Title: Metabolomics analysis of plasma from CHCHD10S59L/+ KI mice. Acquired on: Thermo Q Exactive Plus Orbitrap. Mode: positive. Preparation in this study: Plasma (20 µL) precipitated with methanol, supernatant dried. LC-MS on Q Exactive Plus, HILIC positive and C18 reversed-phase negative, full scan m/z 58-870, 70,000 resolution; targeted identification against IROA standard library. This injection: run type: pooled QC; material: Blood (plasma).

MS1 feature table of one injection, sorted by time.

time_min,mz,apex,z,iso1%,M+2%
1.41,244.155,1.5e6,-,-,-
1.41,138.092,6.4e5,-,-,-
1.41,338.245,4.5e5,-,-,-
1.42,361.211,1.8e6,-,-,-
1.42,349.211,1.6e6,-,-,-
1.42,184.986,9.8e5,-,-,-
1.42,151.076,9.6e5,-,-,-
1.42,813.526,5.1e5,-,-,-
1.42,545.505,5.0e5,-,-,-
1.42,801.526,4.7e5,-,-,-
1.42,559.521,4.7e5,-,-,-
1.42,333.216,2.2e6,-,-,-
1.42,363.205,9.8e5,-,-,-
1.42,315.192,9.3e5,-,-,-
1.42,532.331,9.3e5,-,-,-
1.42,310.202,8.6e5,-,-,-
1.42,213.095,6.0e5,-,-,-
1.42,147.052,4.9e5,-,-,-
1.42,414.308,4.4e5,-,-,-
1.43,247.108,1.4e6,-,-,-
1.43,745.500,1.3e6,1,67,-
1.43,91.055,1.2e6,-,-,-
1.43,144.110,6.7e5,-,-,-
1.43,365.243,6.3e5,-,-,-
1.43,188.071,6.2e5,-,-,-
1.43,227.128,4.5e5,-,-,-
1.43,237.170,5.8e5,-,-,-
1.43,217.192,4.6e5,-,-,-
1.44,815.541,4.6e5,-,-,-
1.44,283.130,5.7e5,-,-,-
1.44,201.103,4.3e5,-,-,-
1.44,130.159,4.1e5,-,-,-
1.45,144.102,2.3e6,-,-,-
1.45,531.490,6.7e5,-,-,-
1.45,454.365,1.2e6,1,29,-
1.45,547.521,6.4e5,-,-,-
1.45,503.458,4.9e5,-,-,-
1.45,374.200,4.4e5,-,-,-
1.46,170.094,5.0e5,-,-,-
1.46,206.082,5.0e5,-,-,-
